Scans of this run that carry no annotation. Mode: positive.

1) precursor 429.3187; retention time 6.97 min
97.068,920 120.100,1014 175.165,1037 183.067,1014 186.089,1179 212.145,1061 218.123,1132 235.033,1391 258.873,1085 262.043,1155 267.119,1014 268.956,1132 282.327,543 285.136,731 287.142,1721 297.026,1037 309.089,1368 310.950,613 311.293,6957 312.296,3112 315.195,1085 316.187,920 316.202,1061 318.210,1037 331.195,802 331.851,825 345.178,1297 367.834,1650 369.167,1839 383.166,1179 386.923,731 390.179,731 426.098,731 427.211,590 427.342,1533 429.316,9999

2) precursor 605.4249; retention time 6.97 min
113.055,1166 135.026,1809 207.028,1548 209.083,1023 255.115,1548 280.131,1142 283.174,1357 307.150,1119 309.194,1166 315.189,928 319.258,857 326.191,2119 376.252,1190 382.874,904 392.230,976 393.251,714 395.160,690 402.237,1071 403.259,928 405.196,1523 413.867,904 414.799,881 414.867,904 420.305,1571 438.849,1238 456.134,904 459.340,1142 469.815,881 471.339,976 517.249,952 518.390,1119 538.870,1166 541.433,904 561.344,714 602.602,785 605.422,9999

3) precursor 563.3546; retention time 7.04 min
181.055,662 249.183,639 274.916,627 277.098,697 291.160,499 291.234,464 293.172,9999 293.229,499 294.175,2881 295.113,1185 295.183,709 295.827,441 297.167,534 298.916,464 303.125,627 307.115,476 308.159,511 315.200,767 333.230,523 334.896,441 336.241,697 385.843,511 389.220,488 391.143,499 392.849,441 402.353,523 403.287,592 410.836,499 440.902,523 443.308,569 463.307,592 488.982,697 496.275,511 497.246,546 527.323,592 561.406,1649

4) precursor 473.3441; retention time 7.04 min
135.001,743 163.077,784 164.078,584 193.124,332 205.131,784 237.103,491 242.050,425 247.167,505 251.049,731 256.091,624 256.222,677 257.064,452 260.987,597 273.107,651 293.171,1899 295.167,491 326.708,239 330.160,319 331.249,584 345.252,452 359.115,624 360.164,491 375.253,651 381.124,770 389.173,597 404.920,571 415.026,332 428.191,385 471.235,651 473.345,9999

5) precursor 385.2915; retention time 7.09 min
111.045,551 123.078,487 127.073,1250 127.114,1080 145.016,1123 152.153,1440 167.112,1165 185.027,572 189.008,1250 189.159,1271 204.146,678 280.917,911 281.084,381 287.132,1017 321.381,890 324.317,742 385.292,9999

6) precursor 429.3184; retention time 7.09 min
109.112,1063 112.052,1247 133.102,1039 138.063,1155 150.137,1224 158.961,1131 169.076,739 188.975,1548 199.979,1108 201.973,1501 233.188,901 254.143,1063 259.946,1063 267.126,1247 290.911,1362 294.927,1478 310.911,1063 311.290,1108 311.986,1201 312.297,1247 316.211,1039 317.199,1131 319.230,808 330.898,693 334.852,878 334.910,924 340.366,878 343.114,993 344.133,1339 346.944,739 388.204,924 393.776,693 407.270,924 413.271,1247 427.150,854 429.314,9999

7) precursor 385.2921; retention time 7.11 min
107.966,1452 109.064,1037 111.050,1017 127.071,851 129.058,1784 137.134,1079 167.051,456 171.067,1079 189.162,975 195.891,954 205.088,975 209.043,809 267.871,1743 274.201,539 279.169,726 282.903,1162 286.024,1120 300.163,353 320.889,892 324.324,1224 325.329,1266 346.852,851 356.845,664 361.174,768 385.293,9999

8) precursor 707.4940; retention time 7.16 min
137.055,1699 226.948,1471 260.949,1372 301.104,1177 332.192,1307 339.145,1438 347.211,1634 349.228,1372 358.207,2124 366.031,1601 399.213,1307 402.888,1177 416.836,1111 425.166,948 435.237,1896 438.861,1535 439.270,1013 439.979,1634 537.264,1307 602.749,1045 633.107,882 644.863,980 650.424,882 705.374,1503 705.454,1601 707.491,9999

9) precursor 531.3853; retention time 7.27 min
107.969,346 119.084,374 135.000,547 137.096,428 140.140,492 149.129,365 194.844,465 231.113,401 247.051,410 249.115,465 273.080,511 274.915,428 275.939,684 277.203,410 285.102,438 290.215,374 291.169,383 299.183,419 303.193,574 331.255,392 334.025,419 365.192,465 391.204,374 399.920,447 401.203,355 403.234,574 415.268,355 469.309,447 473.339,365 502.053,392 504.822,456 521.374,483 526.239,365 528.872,693 529.403,346 531.383,9999

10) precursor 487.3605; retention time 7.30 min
121.104,341 135.000,390 135.074,381 137.101,517 169.050,312 199.037,332 218.078,361 237.149,429 290.202,536 300.925,332 302.103,302 306.153,576 359.141,312 359.266,507 360.005,371 374.162,293 377.167,449 393.322,176 406.912,449 408.238,263 422.269,273 429.275,332 453.299,449 458.811,361 472.190,302 482.307,234 483.264,283 483.698,185 485.253,507 485.305,576 485.380,185 487.357,9999

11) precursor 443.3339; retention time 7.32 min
109.100,705 147.117,1132 151.114,1047 153.088,769 169.092,876 183.097,1346 189.017,1132 195.104,790 220.933,1175 223.136,983 230.026,1367 235.134,1153 243.101,705 271.132,961 275.851,812 282.177,918 286.877,833 297.366,1068 311.294,983 315.130,1304 316.152,748 325.893,555 329.134,1239 329.181,1175 332.907,1153 364.970,790 366.866,983 378.270,1068 385.117,1410 385.266,705 417.162,918 423.216,1089 425.191,449 429.342,1068 441.313,769 443.334,9999

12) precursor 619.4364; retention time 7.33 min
123.039,1833 163.080,1246 177.085,1799 193.052,1557 243.946,1695 261.033,1454 263.127,2007 279.126,1211 285.139,2734 301.153,1522 303.236,1557 310.126,2284 328.117,1557 331.311,2007 333.289,1626 335.133,1246 335.184,1488 350.882,1177 376.256,1626 377.253,1626 378.313,1315 379.270,1349 389.150,1557 393.232,1280 407.250,1280 464.349,1522 475.822,1418 481.334,1454 532.354,1592 534.855,1107 560.332,1522 561.364,1833 569.998,1246 613.513,1177 617.397,1107 619.442,9999

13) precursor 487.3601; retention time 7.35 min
195.137,1155 197.082,444 200.945,1012 203.115,1296 210.155,479 210.998,995 213.094,977 222.771,444 239.146,302 280.878,959 280.911,693 293.180,835 308.925,710 311.150,941 315.119,906 331.148,853 343.148,479 352.916,763 355.215,781 359.153,604 359.795,977 361.272,799 368.885,870 371.001,337 373.193,888 377.229,799 385.195,781 391.714,337 395.322,870 405.421,622 411.288,640 439.228,817 485.271,710 487.361,9999

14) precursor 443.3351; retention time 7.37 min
149.127,485 169.097,663 171.009,594 181.079,346 189.162,495 193.160,346 197.079,435 205.918,554 209.046,495 223.097,534 235.122,415 260.958,366 261.130,950 266.147,534 267.197,623 276.155,376 279.924,534 302.062,366 307.185,316 308.163,475 313.164,376 323.182,316 329.101,1167 329.173,564 331.104,485 331.220,495 332.290,395 360.901,554 371.726,465 377.276,415 385.261,356 396.887,406 411.357,504 420.252,455 441.232,395 443.333,9999

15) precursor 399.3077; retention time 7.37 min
109.100,652 111.043,737 123.041,864 123.114,255 140.145,835 153.082,595 161.131,652 169.123,439 179.103,680 186.995,977 189.011,326 217.110,765 225.078,652 247.120,723 257.096,821 263.239,496 286.142,977 287.123,2153 288.132,524 295.800,227 320.871,864 339.185,708 358.373,255 363.234,850 364.395,878 399.307,9999

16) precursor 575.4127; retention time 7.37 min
123.078,1061 126.061,944 149.056,1203 167.069,1203 200.063,1250 225.046,1108 244.888,1250 275.160,1037 281.101,1368 293.170,731 303.152,1061 319.230,1037 321.239,1321 324.385,1037 333.125,1675 361.272,802 372.863,944 393.026,991 393.275,849 395.255,920 402.844,825 403.267,1085 405.208,825 426.772,1273 427.331,1014 435.271,731 441.228,1415 441.989,849 443.308,1132 443.338,1061 453.850,755 466.933,1037 476.321,944 505.347,825 517.279,1155 575.413,9999

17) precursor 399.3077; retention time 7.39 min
107.086,609 125.024,674 125.065,1140 137.139,751 143.034,492 181.055,609 202.984,207 209.072,505 217.098,635 217.124,298 240.891,440 240.931,751 255.121,583 255.181,285 265.112,583 267.164,725 283.254,466 283.277,855 283.948,842 284.266,816 287.127,803 312.190,687 312.886,531 313.147,518 315.156,531 336.902,544 343.115,764 356.142,428 383.291,557 397.184,648 397.398,518 399.309,9999

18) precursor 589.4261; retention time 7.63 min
107.965,842 124.054,806 157.100,751 181.090,806 207.059,1300 210.086,1135 235.131,806 293.184,1135 301.132,622 304.887,696 306.112,1044 312.974,751 333.275,2142 335.253,824 347.159,787 354.234,897 363.238,787 364.848,641 371.266,952 377.222,1172 379.339,806 385.195,1117 390.856,861 399.217,641 405.244,696 407.173,732 410.864,824 440.856,751 467.407,622 496.834,641 533.387,879 535.337,970 538.099,952 563.426,1153 573.361,641 589.425,9999

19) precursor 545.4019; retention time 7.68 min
133.983,725 177.106,916 207.062,630 237.140,840 243.188,630 249.120,1145 249.142,1106 256.904,1106 262.904,1030 263.240,630 267.236,706 281.065,1050 304.894,801 307.269,1050 319.138,1050 321.906,744 324.099,763 329.199,744 330.019,820 377.291,534 378.336,649 382.890,1069 404.479,1221 432.477,935 463.273,630 473.268,553 482.342,553 483.335,611 485.332,458 487.383,820 489.326,611 494.255,840 497.291,1412 543.329,782 543.639,477 545.401,9999

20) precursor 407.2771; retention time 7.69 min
153.124,721 163.146,487 169.047,1423 195.994,838 213.084,507 221.139,1247 230.122,1228 252.903,624 253.933,741 272.206,818 281.175,897 281.925,526 282.176,741 295.118,936 295.143,2612 296.148,702 323.224,818 336.803,565 349.261,1150 363.229,1150 403.778,702 404.467,741 407.277,9999

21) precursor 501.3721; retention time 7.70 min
107.973,1107 161.020,947 171.001,857 181.146,1196 182.087,714 184.110,536 192.027,714 194.942,679 210.905,589 225.111,1036 232.923,732 233.084,893 249.107,696 265.128,785 270.135,750 277.174,821 304.887,911 306.853,804 333.902,679 346.110,928 352.863,928 376.135,643 380.886,768 390.179,1107 392.170,571 394.297,661 398.104,804 406.827,857 426.187,857 431.115,571 437.661,625 446.410,732 455.279,947 455.317,1142 499.507,554 501.372,9999

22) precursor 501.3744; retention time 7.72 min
95.082,891 109.993,770 110.068,634 123.078,634 158.971,785 165.122,846 198.868,785 228.952,498 244.950,604 255.117,438 263.206,801 265.141,725 276.167,529 278.893,559 287.095,951 289.866,453 311.114,967 315.111,1117 322.859,483 343.191,680 347.837,831 365.859,514 367.219,785 376.243,604 378.315,634 379.846,755 387.130,559 387.200,483 415.138,1057 415.828,483 427.330,589 441.307,468 459.317,468 484.796,725 499.244,649 501.371,9999

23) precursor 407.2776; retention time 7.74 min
111.081,1293 123.038,893 140.956,970 149.020,1141 151.011,1045 154.977,989 158.963,856 169.039,1122 170.866,760 176.164,684 184.991,1064 219.135,856 235.088,1178 239.160,665 251.081,779 265.173,970 277.164,1216 281.168,1501 282.179,912 289.176,532 293.125,723 295.152,2871 295.231,646 296.162,760 297.163,608 319.187,893 335.183,646 342.823,361 344.188,665 364.209,893 377.202,970 400.060,817 405.187,551 407.274,9999

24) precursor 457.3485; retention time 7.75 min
99.054,397 119.084,727 151.111,573 165.086,562 197.073,209 203.100,551 206.924,474 207.062,430 207.099,640 248.163,474 262.984,529 280.864,397 287.881,331 313.206,529 316.190,386 320.899,651 321.092,320 331.225,738 349.201,540 350.225,507 360.799,452 369.201,518 370.234,485 389.208,485 401.295,629 413.194,397 417.229,408 453.798,276 454.511,397 455.199,529 455.300,386 457.348,9999

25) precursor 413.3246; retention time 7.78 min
107.965,912 135.001,821 150.127,1222 163.108,912 184.186,803 194.940,693 217.109,803 223.026,1332 295.184,1040 301.146,839 317.217,894 334.852,803 355.872,876 368.208,1003 371.876,912 379.254,657 407.756,420 411.244,785 413.324,9999

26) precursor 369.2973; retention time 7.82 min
77.018,1155 123.081,1775 128.972,1521 136.083,1605 139.078,1493 194.912,901 200.929,1493 209.118,1240 237.088,1127 253.921,1211 284.284,1042 299.153,1295 299.188,1661 324.335,1803 332.344,1437 359.240,1633 364.958,620 369.301,9999

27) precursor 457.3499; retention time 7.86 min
95.051,595 95.082,1161 100.073,268 107.968,863 118.057,595 124.090,655 132.994,565 135.114,744 137.129,506 205.108,878 207.168,744 234.890,655 256.219,744 277.175,699 283.154,685 283.261,595 298.201,565 303.083,387 313.193,536 347.182,685 355.178,580 372.164,387 377.122,923 399.222,863 407.130,655 412.832,714 457.352,9999

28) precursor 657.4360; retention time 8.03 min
101.058,802 125.089,666 135.121,787 163.111,998 203.143,832 219.174,1649 250.911,742 257.083,771 259.166,802 267.123,9999 268.123,4614 269.119,832 274.223,680 317.919,756 323.185,8637 324.194,2163 325.189,938 373.916,802 379.247,1559 380.250,862 404.840,742 415.172,3010 415.882,832 424.120,680 433.182,3100 434.182,1119 434.217,892 436.825,680 471.231,4509 472.242,1512 488.252,696 489.251,1391 490.241,696 527.296,2646 528.309,1074 529.326,771

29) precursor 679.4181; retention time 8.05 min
124.045,568 137.062,593 200.948,630 210.123,778 226.882,518 227.140,617 310.862,803 336.942,432 356.886,457 374.282,555 382.816,506 427.870,518 429.865,469 446.326,444 448.351,691 458.837,469 460.753,432 469.146,296 469.819,728 475.335,370 489.361,420 494.844,420 519.814,543 526.819,506 565.832,358 579.342,555 618.708,321 631.441,309 656.387,321 660.293,395 660.400,630 675.444,420 677.416,407 677.473,815 677.541,630 679.416,9999

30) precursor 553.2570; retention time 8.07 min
150.977,592 193.121,561 199.099,895 205.893,440 211.097,607 211.936,531 215.071,834 225.078,804 242.902,531 261.039,577 286.327,911 303.080,759 305.145,820 306.896,759 309.128,804 326.173,622 328.816,637 331.264,728 353.177,774 365.201,455 376.314,516 388.251,410 413.304,637 419.180,2109 420.182,728 430.777,592 441.304,546 444.206,895 477.259,410 478.760,470 500.215,364 551.262,592 551.336,865 551.372,561 551.645,683 553.252,9999

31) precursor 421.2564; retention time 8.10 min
95.055,1742 95.086,1241 125.058,1957 135.044,2817 135.124,716 148.048,1337 153.055,9999 155.069,1122 158.962,1312 171.069,3032 172.061,978 179.136,1360 209.075,1217 209.133,1241 223.098,1050 227.129,907 231.890,1074 240.913,1384 249.117,1289 277.162,668 281.169,978 288.978,1432 309.126,2291 318.854,1074 329.131,620 332.218,740 347.253,1241 357.222,1504 358.208,859 359.260,907 361.228,2505 362.231,1050 363.285,883 365.176,1050 419.267,1050 421.261,2243

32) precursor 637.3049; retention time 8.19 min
90.978,1505 107.963,2107 113.062,2007 132.989,1572 177.093,1538 194.937,1538 226.953,2374 239.962,1505 255.099,1371 271.108,1772 285.126,2174 288.933,1371 291.163,1605 294.938,1940 298.971,1772 330.902,1438 335.224,1472 373.270,1605 382.886,2040 393.091,1907 418.284,1438 469.113,1639 479.209,2007 487.105,1472 504.341,1805 525.183,4013 526.154,1438 526.807,1639 579.319,1772 581.235,8627 582.242,3979 582.345,1405 582.417,1472 583.238,2441 619.421,1772 637.301,9999

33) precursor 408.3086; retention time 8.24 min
108.044,1573 109.049,1605 122.056,1852 124.054,2005 125.020,1420 128.956,1852 136.074,1605 137.080,1450 149.022,1975 150.088,2964 164.943,1482 177.090,1666 178.118,3147 179.131,1821 180.114,1573 192.136,2839 193.146,1573 206.146,1420 208.123,1357 214.255,1420 221.175,3457 222.176,1420 223.127,2037 224.915,1420 248.162,1666 250.178,9999 251.184,4260 258.147,1821 266.172,4353 271.109,1327 299.191,1914 303.163,1666 319.177,1357 321.139,1389 327.083,1636 347.186,1357

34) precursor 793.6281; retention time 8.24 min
107.966,1153 150.088,1020 164.103,2306 174.936,964 184.072,2003 206.157,756 220.166,794 221.175,9999 221.202,1039 222.183,1682 249.171,1437 250.176,5122 251.182,1039 266.175,2722 267.173,1153 329.225,1115 338.973,908 362.298,794 362.332,794 363.310,851 405.175,945 406.302,3364 407.262,964 407.293,1606 408.243,1191 408.311,2495 409.298,1172 412.254,813 466.784,813 472.914,908 477.412,1210 517.377,832 556.776,889 635.383,794 659.287,832 732.509,775

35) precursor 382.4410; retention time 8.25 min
107.006,1640 109.102,1766 168.934,1514 203.135,947 268.200,1230 270.316,2145 275.039,1451 291.867,1199 302.156,947 308.153,1420 313.211,1545 324.149,1545 324.321,978 331.224,1420 380.200,1483 382.441,9999

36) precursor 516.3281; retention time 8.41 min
107.965,1230 109.927,1672 119.050,1420 134.998,1230 146.097,1766 158.969,1451 177.093,1324 193.124,1609 202.125,1766 206.116,1324 220.091,1356 221.122,1420 226.949,2176 230.116,1577 233.118,2334 248.130,4448 249.141,2208 266.141,5268 267.150,1577 268.147,2082 284.912,1514 285.150,1798 344.182,4006 359.248,1388 360.879,1451 378.240,1609 400.232,1483 403.104,1420 404.212,2272 405.209,1924 431.224,1324 431.315,1356 456.312,3911 457.315,3469 496.262,1640 516.330,9999

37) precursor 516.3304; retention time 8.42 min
119.086,2097 121.104,1290 132.041,1424 158.970,1317 175.144,1236 191.945,1532 195.107,1720 202.128,1263 220.135,1720 230.117,1505 243.940,1183 248.128,6157 261.110,1183 265.148,1290 266.139,3493 276.691,1210 277.175,1505 286.179,1236 304.242,1398 309.874,1478 317.161,1183 325.193,1612 328.882,1451 334.881,1263 344.189,3979 347.141,1532 361.235,1639 400.246,1317 401.245,1398 404.199,2124 405.195,1210 455.302,1210 456.258,1532 456.307,5458 457.306,2580 516.330,9999

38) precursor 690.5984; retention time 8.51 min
123.047,723 205.085,798 216.919,928 218.920,890 226.951,1280 245.153,1001 277.141,928 282.892,1020 287.200,1094 319.874,853 320.266,1113 330.247,1001 330.279,1187 332.177,742 332.291,5693 332.355,835 333.183,798 333.300,1020 334.277,742 334.313,909 345.297,853 370.898,723 381.297,9999 382.299,5585 383.294,890 383.326,872 420.884,760 421.889,723 448.229,760 469.095,909 489.898,1131 608.734,853 621.285,890 629.425,816 687.388,816 688.523,723

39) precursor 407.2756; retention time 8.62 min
134.996,6083 135.047,1753 186.217,2165 203.109,3093 205.022,5668 207.059,5156 215.830,2165 235.134,3711 242.276,1855 250.161,2783 253.148,3813 254.254,5053 282.197,6493 295.148,4638 296.159,4433 307.136,4638 322.202,6493 325.027,4123 327.151,2370 341.884,3711 347.404,4433 351.179,2885 359.247,2885 361.268,3918 367.185,4638 404.491,3506 407.273,9999

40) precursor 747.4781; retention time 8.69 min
129.982,909 158.966,1763 181.082,1405 200.951,3029 226.954,1433 263.162,1515 268.963,1212 310.112,1295 335.129,1157 336.928,1047 379.343,1267 381.283,964 385.232,9999 385.277,1240 386.240,4104 388.852,992 396.142,964 398.875,937 404.928,1102 405.930,2286 410.469,1543 411.466,1157 428.880,1130 442.848,1488 446.823,1817 447.896,1212 451.259,937 462.849,1681 463.285,1653 482.880,1019 589.794,937 665.961,1791 699.204,1433 725.158,1433 736.283,964 745.465,964

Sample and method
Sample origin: Acropora yongei
Mass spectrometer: maXis
Material: coral tissue extract
Extract: 70% methanol
Method: C18 UPLC, positive ESI, maXis Q-TOF
Title: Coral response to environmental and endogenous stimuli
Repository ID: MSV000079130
